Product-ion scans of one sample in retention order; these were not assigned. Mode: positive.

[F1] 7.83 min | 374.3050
109.100 67
127.006 73
131.110 59
139.062 77
156.141 70
163.037 63
181.026 77
186.092 63
189.173 59
196.115 67
199.221 69
205.116 76
221.108 54
257.298 76
262.148 61
263.164 86
296.933 63
303.277 64
311.188 100
317.212 59
319.221 57
326.035 70

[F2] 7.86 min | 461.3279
150.100 32
159.062 32
184.092 32
193.075 49
194.093 33
237.105 30
293.182 32
317.127 32
329.661 35
332.181 32
332.218 32
334.270 35
347.180 34
350.366 38
351.085 31
370.849 32
389.310 38
415.312 30
447.173 33
459.249 57
459.298 80
459.347 100

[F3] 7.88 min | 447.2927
95.085 50
121.099 50
122.066 48
132.080 44
142.933 43
151.075 44
177.116 42
179.065 38
193.081 50
212.974 44
223.125 44
232.109 41
234.164 41
251.129 42
266.179 41
303.121 42
321.205 41
360.247 40
387.270 51
437.174 41
445.331 66
447.299 100

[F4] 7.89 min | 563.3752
135.054 41
157.122 41
177.094 45
237.179 40
249.149 43
268.160 47
307.262 43
337.253 44
338.255 43
338.307 50
349.256 50
373.205 44
375.173 40
375.219 43
445.243 40
480.334 40
485.267 40
522.181 40
535.302 44
561.309 57
561.402 67
563.380 100

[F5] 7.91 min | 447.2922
137.095 33
171.034 15
181.079 17
190.841 15
207.068 15
239.191 21
265.102 19
267.974 16
270.175 22
277.851 19
294.879 17
306.283 18
320.096 17
331.126 15
333.237 17
353.235 16
361.309 16
444.386 17
445.235 25
445.281 21
445.326 27
447.288 100

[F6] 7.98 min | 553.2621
97.102 23
113.054 26
155.050 21
209.085 28
281.175 22
299.114 22
307.209 23
343.187 21
349.212 44
367.207 28
375.314 22
392.811 21
421.200 22
421.335 22
422.242 24
435.315 22
479.186 30
512.353 32
537.514 26
551.318 24
551.352 37
553.254 100

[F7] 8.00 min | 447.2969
137.052 39
139.042 29
141.080 36
158.928 31
163.148 38
177.087 40
193.129 43
203.096 36
214.944 31
221.110 39
254.083 29
255.105 34
303.214 44
331.215 33
334.261 29
347.259 32
387.284 37
445.228 74
445.274 36
445.325 58
445.372 35
447.293 100

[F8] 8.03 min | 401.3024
109.102 33
125.057 34
130.047 56
131.000 38
139.071 72
161.055 40
193.080 39
197.091 40
199.085 40
205.049 34
213.029 34
229.101 33
255.061 32
267.133 36
291.164 40
310.311 32
320.192 37
343.187 36
343.218 38
373.273 37
399.207 33
401.298 100

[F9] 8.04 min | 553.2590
76.980 45
113.061 48
172.984 42
203.026 44
219.215 49
227.121 44
228.244 50
325.170 43
348.259 48
349.205 43
350.210 71
369.320 43
401.275 46
401.379 44
419.178 83
431.359 46
439.416 44
461.332 49
478.795 45
480.390 41
537.127 48
551.344 100

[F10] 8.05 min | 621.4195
123.080 37
147.106 47
176.986 35
195.102 39
219.103 36
252.200 43
253.104 37
321.119 38
327.215 63
337.206 34
343.194 100
349.208 78
361.209 67
374.229 35
377.220 38
506.191 34
563.290 37
563.336 37
579.387 37
614.908 35
619.274 47
619.421 62

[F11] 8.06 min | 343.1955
64.961 34
95.091 37
109.100 33
131.087 38
133.102 33
135.073 34
142.078 36
147.121 32
170.020 41
183.031 30
189.023 31
211.065 35
215.126 30
230.052 30
233.090 46
241.051 30
243.048 35
249.114 34
253.073 30
283.128 32
341.164 34
343.191 100

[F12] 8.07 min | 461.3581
111.080 45
165.023 38
171.073 47
193.086 63
207.107 43
227.040 39
248.076 37
318.258 37
333.244 41
335.228 41
348.122 41
349.206 61
373.294 37
387.219 43
403.328 37
441.283 38
443.074 45
445.264 38
446.369 42
459.302 57
459.347 38
461.360 100

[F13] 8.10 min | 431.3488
168.041 37
173.070 41
177.129 50
181.015 36
205.116 41
255.053 33
268.007 36
285.138 41
296.114 33
311.291 43
314.223 32
337.206 33
343.189 33
345.269 40
346.279 33
358.353 42
386.374 39
389.243 33
392.221 38
429.270 37
429.318 54
431.349 100

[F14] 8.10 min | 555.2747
91.122 14
123.082 12
124.045 14
135.001 12
161.064 12
193.083 11
203.114 12
226.946 10
286.315 12
287.084 11
304.162 14
350.206 14
371.147 12
387.180 13
395.258 13
400.789 11
419.194 12
420.185 11
441.956 11
553.252 100
553.370 12
555.267 34

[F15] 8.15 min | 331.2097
105.080 37
106.063 33
109.104 40
111.078 40
119.085 37
128.956 37
138.045 43
138.094 39
145.098 40
149.133 36
159.974 35
161.135 39
175.150 40
193.072 47
200.031 34
208.123 37
213.111 39
215.103 40
243.166 34
245.048 42
248.911 39
331.205 100

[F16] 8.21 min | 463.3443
128.917 47
161.162 48
173.134 56
207.102 55
207.145 62
219.086 47
240.064 73
259.183 52
273.138 46
276.195 46
293.173 52
297.208 62
310.870 57
320.225 52
376.080 46
390.312 46
401.232 46
442.840 51
460.372 51
461.271 55
461.328 100
461.365 48

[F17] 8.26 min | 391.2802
110.979 23
124.049 22
145.099 24
150.029 22
163.116 24
169.043 28
191.182 24
194.085 30
201.057 27
227.085 26
243.029 23
251.088 28
263.238 23
305.165 31
307.192 26
325.194 35
329.183 24
332.195 25
343.193 26
345.206 27
347.260 22
389.243 100

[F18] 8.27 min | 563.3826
111.115 50
124.100 47
135.001 61
167.005 47
200.138 56
249.111 70
250.185 82
274.171 53
278.183 50
294.213 49
299.872 48
303.156 50
303.239 48
347.253 55
407.290 63
475.391 62
477.659 49
526.191 50
561.362 58
561.409 49
561.445 100
561.843 54

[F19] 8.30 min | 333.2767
105.071 37
107.082 40
110.069 37
126.912 31
149.133 32
151.150 50
162.129 41
164.926 41
187.109 45
189.044 40
193.122 43
215.147 40
223.125 32
224.125 39
265.102 43
287.154 37
290.171 37
291.134 38
300.894 48
305.259 37
317.229 32
331.208 100

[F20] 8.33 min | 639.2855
155.105 38
165.097 34
187.144 36
192.133 40
208.131 33
247.167 33
250.169 40
253.100 40
253.141 40
277.178 34
305.913 34
383.183 40
473.301 34
474.783 42
503.454 45
509.658 42
535.246 39
552.266 91
553.269 55
607.253 39
637.404 71
639.285 100

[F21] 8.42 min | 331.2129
97.067 62
107.090 49
121.098 48
123.116 98
134.093 65
135.084 55
151.147 50
167.033 43
168.043 54
175.153 42
204.176 49
205.015 44
213.035 49
213.078 54
215.123 45
221.096 44
266.139 51
296.202 48
298.103 40
311.315 40
329.132 54
331.208 100

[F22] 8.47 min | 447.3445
113.062 42
123.042 51
138.101 39
168.074 39
171.039 43
190.176 39
200.146 45
257.745 44
258.225 46
301.118 45
303.745 43
313.207 52
347.292 52
351.211 39
360.413 38
375.203 52
387.287 48
387.332 45
388.336 41
389.296 42
419.185 41
445.331 100

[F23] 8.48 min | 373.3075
105.071 82
108.998 70
123.115 65
127.017 61
127.077 70
163.017 91
168.116 91
179.020 75
183.150 88
191.152 75
201.167 68
237.118 89
249.115 79
265.176 88
277.149 75
280.222 100
295.196 72
302.096 86
313.215 65
330.206 75
331.221 77
373.305 86

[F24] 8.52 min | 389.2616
109.096 87
111.080 88
123.080 77
131.073 94
154.009 87
176.957 73
186.068 100
191.067 79
193.089 87
195.060 79
207.022 94
207.136 77
215.144 77
225.050 96
230.910 75
244.173 100
290.144 85
329.213 73
331.189 75
341.235 92
374.245 83
387.231 75

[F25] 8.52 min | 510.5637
137.132 24
139.074 24
167.070 29
226.180 30
229.153 30
231.213 26
240.264 31
258.274 27
258.306 31
264.173 28
271.227 26
272.148 25
284.151 36
321.170 25
350.802 29
375.254 26
375.316 26
419.264 30
450.281 28
495.462 35
508.271 27
510.559 100

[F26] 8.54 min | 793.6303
192.137 6
206.118 11
206.150 16
221.174 100
222.177 27
236.163 39
248.161 6
250.177 51
251.181 11
263.165 7
266.173 27
267.172 8
294.160 7
321.155 7
362.301 6
363.307 7
405.231 7
405.262 6
407.335 6
408.303 13
409.308 9
525.170 6

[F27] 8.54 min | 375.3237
95.089 62
125.093 75
141.095 75
151.023 73
163.111 62
197.145 100
216.199 66
240.073 56
254.135 64
255.208 66
261.019 73
263.094 55
291.162 78
303.180 55
313.197 61
315.198 66
317.169 59
319.228 56
329.130 59
370.270 92
373.213 62
375.319 62

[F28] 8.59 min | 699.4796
115.077 63
117.090 95
123.119 59
175.134 58
194.116 54
210.114 78
227.153 54
233.177 57
235.130 100
240.161 58
258.948 77
349.266 58
361.263 55
369.075 54
375.241 54
446.221 64
508.782 55
626.426 53
696.447 65
697.354 60
697.408 61
697.488 67

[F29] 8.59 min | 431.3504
121.078 43
132.982 51
138.998 46
153.123 47
158.966 46
162.138 42
173.020 43
183.101 44
184.888 45
207.101 44
244.773 42
286.716 45
344.266 53
359.144 43
361.213 42
366.300 54
373.320 47
415.184 47
415.297 42
428.449 56
429.289 86
431.351 100

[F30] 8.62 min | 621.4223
163.154 42
226.944 65
263.232 47
320.138 36
321.208 40
334.294 38
335.221 37
349.161 38
349.913 40
369.239 39
372.977 36
375.337 44
396.821 45
432.354 41
447.386 52
504.329 52
619.358 44
619.412 40
619.453 55
619.498 47
619.517 39
621.417 100

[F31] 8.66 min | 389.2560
121.105 89
147.079 98
165.053 82
176.938 77
190.143 84
216.105 75
218.108 81
238.228 81
249.183 93
253.193 100
263.128 68
277.148 75
292.201 95
294.943 75
306.010 70
313.144 72
318.162 95
329.140 70
331.259 89
332.212 95
333.273 77
387.274 68

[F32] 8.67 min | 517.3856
109.100 42
158.966 44
193.077 100
235.113 47
253.098 46
277.148 45
309.313 49
319.189 46
341.259 43
361.195 51
388.025 71
396.140 49
417.319 51
419.225 46
431.383 46
447.384 43
449.291 63
455.395 46
476.254 53
496.464 49
515.304 45
515.355 70

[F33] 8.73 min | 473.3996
65.969 18
141.064 27
165.092 20
193.087 19
236.138 18
262.248 21
263.209 23
305.137 18
319.228 19
326.146 19
346.378 19
351.147 18
355.220 18
365.227 18
406.029 18
429.347 18
469.726 20
470.361 25
471.341 48
471.387 21
471.465 18
473.395 100

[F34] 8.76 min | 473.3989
117.089 19
123.117 14
129.068 14
159.114 13
208.076 15
217.162 15
232.145 14
233.122 19
251.119 14
287.143 15
311.104 14
319.227 16
343.111 14
345.241 15
373.266 16
375.280 14
403.200 19
429.268 14
471.265 23
471.343 26
471.378 14
473.396 100

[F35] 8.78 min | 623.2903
163.064 25
165.167 25
178.086 25
286.302 39
287.197 27
291.220 23
307.146 25
343.195 23
370.954 31
412.042 26
420.215 26
429.165 22
438.292 28
545.257 52
569.525 23
573.246 29
605.274 100
606.274 68
607.272 30
620.364 34
621.425 67
623.288 85

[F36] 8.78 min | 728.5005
124.079 66
175.130 60
184.090 57
186.121 70
210.113 55
215.147 100
227.195 65
255.124 59
256.159 75
275.074 55
279.854 65
286.314 60
292.834 65
333.203 59
386.235 69
441.214 57
451.377 60
487.930 60
505.822 58
708.478 63
726.428 72
726.610 57

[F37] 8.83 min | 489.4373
79.906 47
205.126 47
209.089 48
219.136 40
240.008 40
259.112 45
265.073 37
277.209 36
279.134 53
292.219 41
294.186 42
295.676 38
329.246 41
361.147 51
402.341 36
403.316 37
419.315 44
429.276 41
429.328 42
431.347 84
486.316 43
487.333 100

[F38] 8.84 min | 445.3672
105.070 7
121.033 8
123.044 9
137.065 8
148.133 8
158.970 9
163.073 11
165.046 8
193.089 9
236.282 8
261.141 10
289.139 11
306.210 8
307.148 7
333.201 8
361.158 8
385.306 8
389.153 8
389.304 7
443.266 11
443.350 24
445.366 100

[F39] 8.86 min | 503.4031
124.085 30
128.954 27
157.095 29
165.130 23
249.178 24
251.082 23
275.247 23
292.246 49
296.296 26
306.855 23
347.302 37
371.324 26
373.301 23
391.205 23
413.379 26
415.206 23
445.252 37
447.219 24
497.941 26
501.255 45
501.388 61
503.410 100

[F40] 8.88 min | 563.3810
121.101 40
153.052 44
158.961 67
181.087 50
183.080 38
190.091 38
226.948 52
233.117 44
322.176 43
391.279 42
393.187 41
393.291 40
425.764 49
427.304 40
429.206 42
473.435 62
501.246 47
532.869 39
543.438 69
548.292 39
560.529 48
561.408 100

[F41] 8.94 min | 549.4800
181.049 17
185.083 16
240.166 17
264.172 16
274.998 17
282.201 17
290.194 20
292.194 21
308.194 21
319.322 27
321.233 24
331.263 19
375.357 21
401.275 16
429.343 18
435.377 17
503.432 25
531.468 100
532.469 62
533.479 21
547.420 21
547.446 26

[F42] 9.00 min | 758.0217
78.084 51
175.133 72
188.101 58
226.955 63
244.169 56
262.187 56
277.112 51
319.189 55
331.227 79
363.187 98
366.232 52
379.196 59
429.104 52
431.160 58
443.338 51
447.273 64
473.128 64
473.275 54
522.608 51
713.408 65
755.532 52
758.020 100

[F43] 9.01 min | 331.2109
107.095 90
128.956 76
139.076 88
149.062 82
150.976 71
171.065 84
171.161 100
176.036 75
188.099 53
191.058 43
193.086 71
273.114 80
275.127 67
289.202 96
309.293 57
315.173 51
323.220 67
329.198 94

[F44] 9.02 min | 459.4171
123.960 54
133.086 45
134.093 46
135.086 52
156.073 52
181.082 44
183.109 47
249.162 47
269.106 44
297.825 43
303.173 44
362.266 50
373.332 49
390.276 46
390.307 73
397.231 48
403.207 50
411.793 47
443.405 50
457.283 100
457.358 75
459.413 55

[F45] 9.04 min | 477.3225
123.084 37
155.105 38
179.062 35
179.108 37
215.030 31
245.110 32
254.074 32
259.134 37
265.170 32
279.197 35
291.250 35
329.241 39
365.192 93
375.250 54
388.975 31
417.215 33
475.236 46
475.267 47
475.330 90
475.376 49
475.486 35
477.318 100

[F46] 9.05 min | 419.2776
99.941 46
127.003 34
135.119 32
167.106 31
173.015 34
189.000 31
273.298 41
282.964 38
284.241 34
291.226 34
329.173 30
332.275 36
334.171 37
348.181 37
350.187 33
378.232 40
390.213 39
394.423 35
401.309 36
404.163 43
417.294 100
417.339 56

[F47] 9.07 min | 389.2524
123.044 18
125.057 18
133.070 22
136.092 18
141.021 19
184.889 39
193.086 20
195.060 16
219.855 17
241.840 17
279.150 18
279.190 21
298.801 18
305.211 17
327.269 19
329.176 16
329.238 16
341.238 23
343.263 16
353.190 16
387.239 31
389.252 100

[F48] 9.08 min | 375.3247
123.080 55
131.936 44
137.062 44
137.097 50
149.113 56
150.996 57
165.083 60
202.190 56
207.101 49
216.169 52
223.086 43
242.013 77
247.740 49
263.119 45
273.196 50
294.188 43
316.226 49
317.151 44
317.186 66
361.244 45
373.170 43
373.209 100

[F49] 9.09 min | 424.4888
109.104 11
117.997 11
121.102 10
137.097 9
151.147 28
158.991 22
167.013 12
172.205 11
174.995 11
181.076 11
187.008 13
195.104 11
197.117 11
202.207 9
208.220 11
223.107 10
247.177 10
358.137 10
360.254 10
367.242 11
422.242 10
424.488 100

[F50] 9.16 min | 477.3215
109.102 35
135.045 29
153.056 100
167.144 27
171.068 25
305.133 28
306.130 30
307.147 22
347.185 28
362.203 42
365.200 50
415.310 39
417.369 30
431.255 23
463.468 23
474.185 24
474.407 38
475.254 30
475.296 37
475.344 26
475.383 54
477.324 72

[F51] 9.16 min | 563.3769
123.081 11
149.138 13
164.928 12
203.096 12
216.926 22
221.149 12
226.949 26
237.127 13
279.160 12
307.147 12
312.320 14
361.270 12
448.241 11
469.313 11
495.296 24
501.311 13
501.382 12
560.339 12
560.391 13
561.382 25
561.441 29
563.380 100

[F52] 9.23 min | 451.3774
104.003 29
107.049 24
117.052 25
123.117 24
130.165 25
130.957 24
165.094 24
228.235 24
237.013 28
240.134 29
249.149 25
251.126 31
263.164 24
277.122 24
301.136 34
317.112 25
350.037 31
413.273 23
431.247 26
448.233 28
449.399 36
451.372 100

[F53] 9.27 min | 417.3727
123.043 13
134.062 14
139.109 14
151.074 14
158.961 15
169.127 13
177.123 15
181.087 15
207.065 16
213.068 16
247.173 17
249.062 16
304.166 16
309.125 13
331.318 16
355.252 13
359.251 13
371.255 14
372.364 16
401.308 14
415.271 13
417.372 100

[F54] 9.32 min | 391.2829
95.091 16
120.100 16
124.882 13
135.123 12
137.053 14
143.068 12
149.023 21
163.108 12
178.121 15
191.102 13
193.091 14
218.944 14
232.149 12
288.877 13
317.205 12
330.883 13
345.239 12
358.417 14
360.216 12
361.305 14
389.250 100
391.283 28

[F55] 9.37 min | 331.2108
95.083 17
122.062 22
135.077 9
137.093 17
153.089 13
163.124 23
189.121 13
197.075 14
202.156 19
205.099 16
206.080 19
254.176 13
273.167 18
275.160 21
305.256 13
314.252 17
315.240 17
320.289 16
329.177 22
329.208 16
329.289 16
331.209 100

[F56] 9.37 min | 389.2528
109.073 11
110.104 15
135.110 11
149.029 12
165.087 12
167.106 11
172.022 11
181.157 10
194.119 11
207.099 12
221.114 10
255.126 10
263.168 11
265.128 10
277.145 10
291.162 14
333.215 11
344.821 13
345.243 10
362.919 11
387.228 18
389.253 100

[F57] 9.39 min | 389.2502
123.080 14
129.995 16
137.095 12
149.023 14
149.133 15
184.889 20
243.179 10
245.149 16
251.121 12
263.168 12
267.132 11
273.167 10
277.176 12
284.000 11
289.209 12
332.214 12
333.128 13
341.194 10
359.187 11
387.180 10
387.205 24
389.254 100

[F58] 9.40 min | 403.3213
105.070 55
111.082 44
147.038 41
162.124 41
163.071 40
187.031 41
193.083 43
196.113 52
207.128 42
235.127 41
251.083 40
261.106 41
263.152 39
275.155 48
276.133 43
301.212 39
311.299 42
331.208 50
345.254 40
346.248 43
387.251 43
403.318 100

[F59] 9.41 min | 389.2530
115.076 12
123.045 15
125.015 14
136.993 12
137.058 12
149.024 19
191.062 14
193.086 14
195.105 15
253.140 16
261.141 13
266.956 15
271.145 14
277.109 13
290.141 12
303.219 13
307.193 14
330.178 23
331.187 16
345.191 24
387.306 13
389.252 100

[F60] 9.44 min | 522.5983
136.122 6
149.130 6
193.088 6
231.043 6
235.102 6
249.108 7
251.142 6
268.293 6
284.293 13
285.295 6
296.336 6
351.188 6
362.892 6
376.253 6
387.179 6
394.289 6
433.333 7
464.514 11
482.303 10
492.272 7
520.479 6
522.593 100

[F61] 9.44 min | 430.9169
109.104 17
130.049 15
149.019 16
158.964 23
177.115 15
193.080 16
226.951 100
229.125 16
246.039 16
277.155 18
315.135 15
320.153 14
343.148 15
345.296 15
376.206 14
389.307 15
395.360 16
429.257 41
429.262 37
429.305 17
429.316 18
429.329 19

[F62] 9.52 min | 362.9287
112.053 13
137.057 17
158.964 56
159.971 14
163.065 14
179.103 17
183.093 15
191.069 25
203.048 14
219.096 13
224.962 14
230.123 14
249.182 24
251.128 24
275.159 14
293.127 16
303.145 15
321.133 15
322.318 15
361.103 16
361.232 35
361.270 100

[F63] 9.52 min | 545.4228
109.099 23
121.065 28
190.134 27
211.096 27
216.922 31
221.116 42
235.129 25
375.175 23
377.109 27
380.250 31
387.249 25
388.338 23
417.226 25
457.431 39
485.318 29
488.412 23
501.427 24
508.776 34
524.500 74
527.441 29
543.322 27
543.434 100

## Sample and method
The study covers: Acropora, Porites
Instrument: maXis
Preparation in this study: Tissue discs extracted in 70% methanol/30% water; Bruker maXis qTOF, water-acetonitrile gradient with 0.1% formic acid, 0.5 ml/min, positive mode data-dependent MS/MS.
Sample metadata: transect sample: D; material: coral or algae tissue disc; setting: Millennium island; method: maXis qTOF positive mode; extract: 70% methanol
Study: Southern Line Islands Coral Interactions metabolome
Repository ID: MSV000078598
